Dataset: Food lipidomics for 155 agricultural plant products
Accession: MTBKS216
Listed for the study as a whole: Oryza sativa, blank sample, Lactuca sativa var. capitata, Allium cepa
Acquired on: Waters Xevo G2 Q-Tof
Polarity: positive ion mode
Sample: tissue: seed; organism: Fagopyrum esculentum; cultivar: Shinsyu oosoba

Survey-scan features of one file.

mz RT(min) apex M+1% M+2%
251.191 0.05 7.3e2 - -
246.170 0.05 1.5e3 - -
255.158 0.05 1.1e3 - -
227.205 0.05 6.8e2 - -
237.149 0.06 1.0e3 - -
262.163 0.06 1.0e3 - -
101.061 0.06 8.1e2 - -
225.149 0.07 1.1e3 - -
241.147 0.07 7.8e2 - -
209.120 0.07 8.9e2 - -
246.135 0.07 6.2e2 - -
199.095 0.07 7.3e2 - -
213.154 0.08 1.1e3 - -
195.135 0.08 9.6e2 - -
115.074 0.08 9.6e2 - -
273.137 0.08 7.0e2 - -
243.125 0.08 6.9e2 - -
255.121 0.08 6.3e2 - -
123.930 0.08 6.9e2 - -
153.090 0.09 9.9e2 - -
280.167 0.09 6.9e2 - -
105.957 0.09 6.1e2 - -
205.090 0.09 7.2e2 - -
274.163 0.10 9.9e2 - -
227.199 0.10 8.2e2 - -
223.134 0.10 6.1e2 - -
255.161 0.10 1.5e3 - -
241.142 0.10 1.2e3 - -
255.195 0.10 7.4e2 - -
239.131 0.11 9.6e2 - -
195.140 0.11 7.3e2 - -
185.119 0.12 1.4e3 - -
215.128 0.12 8.0e2 - -
256.167 0.12 7.2e2 - -
188.961 0.12 1.2e3 - -
167.110 0.13 9.6e2 - -
262.167 0.13 8.5e2 - -
195.101 0.13 7.6e2 - -
221.153 0.13 6.0e2 - -
253.178 0.13 9.3e2 - -
171.101 0.13 8.7e2 - -
187.100 0.13 6.7e2 - -
157.089 0.13 1.1e3 - -
241.109 0.13 9.7e2 - -
223.129 0.13 6.9e2 - -
285.170 0.13 6.1e2 - -
316.172 0.14 8.5e2 - -
286.167 0.14 6.7e2 - -
269.254 0.14 6.0e2 - -
127.075 0.14 6.0e2 - -
181.091 0.15 7.0e2 - -
234.135 0.15 6.1e2 - -
253.143 0.15 1.1e3 - -
213.148 0.15 1.0e3 - -
244.152 0.15 9.1e2 - -
245.134 0.15 7.5e2 - -
253.182 0.15 7.0e2 - -
187.095 0.15 6.9e2 - -
125.098 0.15 6.7e2 - -
195.105 0.15 6.3e2 - -
167.107 0.16 1.6e3 - -
139.046 0.16 8.7e2 - -
267.161 0.16 7.5e2 - -
212.137 0.16 9.0e2 - -
211.098 0.17 6.6e2 - -
165.092 0.17 6.2e2 - -
288.181 0.18 1.1e3 - -
257.139 0.18 6.2e2 - -
171.153 0.18 1.4e3 - -
283.154 0.18 8.7e2 - -
271.189 0.18 7.1e2 - -
205.092 0.18 7.1e2 - -
269.139 0.19 7.7e2 - -
302.196 0.19 7.0e2 - -
295.184 0.19 1.1e3 - -
139.051 0.19 9.5e2 - -
304.176 0.19 8.9e2 - -
271.154 0.19 8.3e2 - -
157.089 0.20 1.2e3 - -
185.081 0.20 8.1e2 - -
127.078 0.20 7.2e2 - -
274.167 0.21 8.0e2 - -
188.959 0.22 1.7e3 - -
253.147 0.22 1.2e3 - -
243.122 0.22 6.6e2 - -
302.156 0.22 6.8e2 - -
239.131 0.23 1.1e3 - -
227.201 0.23 9.3e2 - -
249.108 0.25 1.8e3 - -
211.096 0.25 1.8e3 - -
129.054 0.25 1.6e3 - -
563.152 0.25 1.5e3 - -
525.144 0.25 1.3e3 - -
134.119 0.25 1.1e3 - -
269.249 0.25 1.1e3 - -
250.180 0.25 1.0e3 - -
177.103 0.25 1.0e3 - -
295.150 0.25 1.0e3 - -
333.168 0.25 9.8e2 - -
336.104 0.25 8.7e2 - -
217.110 0.25 8.7e2 - -
235.134 0.25 7.9e2 - -
199.172 0.25 7.8e2 - -
263.168 0.25 7.0e2 - -
263.127 0.25 6.0e2 - -
253.115 0.28 1.7e3 - -
223.095 0.28 1.5e3 - -
121.066 0.28 1.4e3 - -
239.162 0.28 8.0e2 - -
237.147 0.28 7.8e2 - -
325.110 0.28 7.6e2 - -
241.105 0.28 6.6e2 - -
217.106 0.28 6.2e2 - -
205.088 0.30 1.7e3 - -
193.145 0.30 1.6e3 - -
289.070 0.30 1.4e3 - -
239.126 0.30 1.3e3 - -
123.045 0.30 1.3e3 - -
152.072 0.30 9.5e2 - -
117.093 0.30 8.7e2 - -
166.090 0.30 7.7e2 - -
197.080 0.30 7.2e2 - -
271.193 0.30 7.1e2 - -
114.093 0.30 6.7e2 - -
268.104 0.32 1.8e3 - -
135.102 0.32 1.6e3 - -
201.113 0.32 1.3e3 - -
207.159 0.32 1.2e3 - -
251.186 0.32 1.1e3 - -
225.149 0.32 9.8e2 - -
181.085 0.32 8.6e2 - -
283.125 0.32 6.9e2 - -
167.069 0.32 6.4e2 - -
262.171 0.32 6.2e2 - -
230.147 0.32 6.2e2 - -
137.063 0.32 6.2e2 - -
611.162 0.33 1.5e3 - -
141.087 0.33 1.2e3 - -
181.123 0.33 1.1e3 - -
179.105 0.33 9.6e2 - -
564.153 0.33 8.7e2 - -
207.103 0.33 6.6e2 - -
165.094 0.34 9.2e2 - -
169.123 0.34 9.0e2 - -
729.190 0.34 8.8e2 - -
267.157 0.34 1.1e3 - -
251.124 0.34 6.1e2 - -
213.149 0.35 1.2e3 - -
215.129 0.35 1.0e3 - -
318.193 0.35 9.2e2 - -
269.142 0.35 8.3e2 - -
257.135 0.35 7.8e2 - -
195.100 0.35 7.2e2 - -
255.158 0.35 1.3e3 - -
245.138 0.35 8.0e2 - -
179.109 0.35 7.6e2 - -
209.153 0.35 7.6e2 - -
197.152 0.35 7.6e2 - -
121.102 0.35 7.3e2 - -
173.120 0.35 6.1e2 - -
155.072 0.35 6.1e2 - -
251.181 0.36 1.2e3 - -
153.093 0.36 1.1e3 - -
255.194 0.36 9.2e2 - -
472.119 0.36 7.8e2 - -
239.169 0.36 7.2e2 - -
207.137 0.36 7.2e2 - -
271.149 0.36 1.0e3 - -
269.174 0.36 1.0e3 - -
199.136 0.36 1.0e3 - -
227.165 0.36 8.0e2 - -
183.136 0.36 7.0e2 - -
243.155 0.36 6.4e2 - -
230.138 0.36 6.2e2 - -
201.151 0.36 6.1e2 - -
225.111 0.36 1.1e3 - -
183.140 0.36 9.1e2 - -
217.112 0.36 7.4e2 - -
472.140 0.36 6.2e2 - -
229.145 0.37 1.8e3 - -
255.125 0.37 7.9e2 - -
127.074 0.37 6.6e2 - -
229.098 0.37 6.6e2 - -
214.181 0.38 9.8e2 - -
273.077 0.38 8.2e2 - -
237.146 0.38 7.3e2 - -
244.158 0.38 1.1e3 - -
246.169 0.38 9.8e2 - -
151.096 0.38 7.6e2 - -
245.164 0.38 6.5e2 - -
251.131 0.38 6.4e2 - -
165.092 0.39 1.3e3 - -
149.017 0.39 8.2e2 - -
207.163 0.39 6.8e2 - -
181.087 0.39 6.2e2 - -
226.182 0.39 1.8e3 - -
213.113 0.39 1.4e3 - -
274.166 0.39 1.3e3 - -
271.159 0.39 8.7e2 - -
304.178 0.39 7.9e2 - -
244.191 0.39 1.6e3 - -
195.132 0.39 1.5e3 - -
258.135 0.39 8.3e2 - -
334.183 0.39 8.1e2 - -
139.077 0.40 1.2e3 - -
260.189 0.40 8.8e2 - -
269.140 0.40 8.1e2 - -
253.178 0.40 7.4e2 - -
151.111 0.40 7.0e2 - -
295.221 0.40 6.2e2 - -
205.148 0.41 1.6e3 - -
255.161 0.41 1.2e3 - -
153.092 0.41 8.5e2 - -
213.151 0.41 1.8e3 - -
251.161 0.41 9.9e2 - -
239.129 0.42 1.6e3 - -
139.049 0.42 1.4e3 - -
241.136 0.42 7.6e2 - -
272.146 0.42 6.7e2 - -
245.133 0.42 1.0e3 - -
262.167 0.42 9.8e2 - -
145.986 0.42 7.2e2 - -
121.103 0.42 7.0e2 - -
353.224 0.42 6.2e2 - -
165.091 0.43 1.1e3 - -
211.096 0.43 1.1e3 - -
295.227 0.43 9.2e2 - -
251.129 0.43 8.7e2 - -
199.130 0.43 6.2e2 - -
205.144 0.43 1.7e3 - -
255.199 0.43 9.2e2 - -
183.139 0.43 8.6e2 - -
181.128 0.43 7.5e2 - -
195.137 0.44 1.8e3 - -
348.273 0.44 1.5e3 - -
213.148 0.44 1.4e3 - -
209.121 0.44 1.1e3 - -
353.230 0.44 1.1e3 - -
111.077 0.44 6.8e2 - -
199.099 0.44 6.3e2 - -
230.177 0.44 5.9e2 - -
269.174 0.44 1.1e3 - -
237.149 0.44 8.5e2 - -
241.147 0.44 7.6e2 - -
111.082 0.45 7.0e2 - -
211.179 0.45 6.4e2 - -
241.108 0.46 9.6e2 - -
205.070 0.46 6.9e2 - -
223.097 0.46 6.6e2 - -
353.235 0.46 6.2e2 - -
229.144 0.47 1.8e3 - -
177.056 0.47 8.6e2 - -
229.110 0.49 9.5e2 - -
225.151 0.49 8.4e2 - -
253.180 0.49 8.0e2 - -
197.159 0.49 7.2e2 - -
251.191 0.49 7.0e2 - -
311.182 0.49 6.8e2 - -
243.121 0.49 6.5e2 - -
179.106 0.49 6.2e2 - -
195.144 0.49 9.9e2 - -
193.157 0.49 8.4e2 - -
271.154 0.49 7.1e2 - -
201.109 0.50 1.3e3 - -
141.093 0.50 1.1e3 - -
274.162 0.50 9.4e2 - -
181.127 0.50 9.2e2 - -
213.110 0.50 1.0e3 - -
170.130 0.51 1.6e3 - -
255.161 0.51 1.2e3 - -
262.167 0.51 9.3e2 - -
251.122 0.51 7.9e2 - -
187.097 0.51 7.2e2 - -
223.135 0.51 9.1e2 - -
245.141 0.51 7.3e2 - -
209.119 0.51 9.3e2 - -
211.100 0.51 6.6e2 - -
227.199 0.51 6.5e2 - -
272.191 0.52 6.4e2 - -
269.249 0.52 8.3e2 25 -
181.120 0.52 6.1e2 - -
251.188 0.53 1.0e3 - -
234.128 0.53 7.0e2 - -
139.075 0.53 7.0e2 - -
285.166 0.54 1.1e3 - -
255.123 0.54 7.4e2 - -
248.169 0.54 6.1e2 - -
199.172 0.54 1.0e3 - -
241.148 0.54 9.4e2 - -
211.170 0.54 6.9e2 - -
258.126 0.54 6.6e2 - -
197.154 0.54 9.0e2 - -
187.126 0.54 7.3e2 - -
267.150 0.54 6.0e2 - -
195.102 0.55 9.5e2 - -
215.122 0.55 6.0e2 - -
253.184 0.55 9.8e2 - -
304.176 0.55 8.6e2 - -
285.170 0.55 6.5e2 - -
283.154 0.55 6.1e2 - -
201.114 0.56 1.3e3 - -
211.100 0.56 1.1e3 - -
253.147 0.56 8.5e2 - -
157.085 0.56 1.3e3 - -
249.205 0.56 1.3e3 - -
227.202 0.56 1.1e3 - -
190.959 0.57 1.4e3 - -
237.151 0.57 6.8e2 - -
249.210 0.57 1.1e3 - -
204.132 0.57 1.1e3 - -
260.152 0.57 1.0e3 - -
215.130 0.57 7.2e2 - -
199.170 0.57 6.7e2 - -
241.144 0.58 9.2e2 - -
269.250 0.58 9.1e2 - -
245.141 0.58 7.9e2 - -
248.162 0.58 7.7e2 - -
139.051 0.58 8.4e2 - -
211.164 0.58 7.7e2 - -
187.099 0.58 7.5e2 - -
251.185 0.58 6.9e2 - -
143.070 0.58 6.1e2 - -
391.279 0.59 8.4e2 - -
195.124 0.59 8.3e2 - -
223.133 0.59 7.0e2 - -
146.982 0.59 1.6e3 - -
123.084 0.59 1.1e3 - -
205.089 0.59 1.0e3 - -
193.121 0.59 7.5e2 - -
195.137 0.60 1.1e3 - -
269.177 0.60 9.1e2 - -
267.155 0.60 8.2e2 - -
316.182 0.60 7.3e2 - -
204.142 0.60 6.5e2 - -
185.115 0.60 8.9e2 - -
253.181 0.60 6.8e2 - -
179.109 0.60 6.2e2 - -
271.194 0.61 7.2e2 - -
195.141 0.61 6.5e2 - -
129.105 0.61 6.3e2 - -
225.114 0.61 1.7e3 - -
188.961 0.61 1.2e3 - -
274.167 0.61 9.9e2 - -
269.138 0.61 9.7e2 - -
201.114 0.61 8.9e2 - -
239.133 0.61 8.6e2 - -
262.175 0.62 7.2e2 - -
243.126 0.62 9.1e2 - -
205.197 0.62 6.5e2 - -
297.168 0.62 6.0e2 - -
171.143 0.63 1.2e3 - -
193.123 0.63 8.1e2 - -
115.077 0.63 7.8e2 - -
257.169 0.63 6.4e2 - -
190.959 0.64 1.4e3 - -
130.160 0.64 7.2e2 - -
199.097 0.64 8.1e2 - -
209.116 0.64 1.1e3 - -
271.158 0.64 7.0e2 - -
283.155 0.64 7.0e2 - -
237.184 0.64 6.8e2 - -
193.145 0.64 6.2e2 - -
280.162 0.65 9.2e2 - -
262.169 0.65 8.2e2 - -
181.086 0.65 9.4e2 - -
269.144 0.65 8.9e2 - -
243.130 0.65 6.8e2 - -
391.288 0.65 6.7e2 - -
267.127 0.66 1.0e3 - -
139.052 0.66 9.2e2 - -
137.097 0.66 7.7e2 - -
295.189 0.66 7.2e2 - -
221.122 0.66 6.0e2 - -
212.144 0.67 1.0e3 - -
195.128 0.67 7.1e2 - -
199.134 0.67 6.7e2 - -
221.152 0.67 6.0e2 - -
269.177 0.68 9.3e2 - -
213.148 0.68 9.2e2 - -
125.097 0.68 6.2e2 - -
255.199 0.68 8.1e2 - -
255.125 0.68 7.6e2 - -
181.122 0.68 1.0e3 - -
165.096 0.68 9.3e2 - -
241.143 0.68 9.0e2 - -
116.108 0.68 8.7e2 - -
231.129 0.68 7.1e2 - -
262.164 0.68 6.6e2 - -
239.164 0.69 1.1e3 - -
129.103 0.69 8.7e2 - -
193.119 0.69 7.4e2 - -
185.080 0.69 6.7e2 - -
231.160 0.69 6.2e2 - -
111.082 0.70 8.1e2 - -
245.140 0.70 7.8e2 - -
151.098 0.70 6.6e2 - -
269.247 0.70 8.6e2 - -
167.104 0.71 1.3e3 - -
139.081 0.71 9.4e2 - -
153.094 0.71 9.5e2 - -
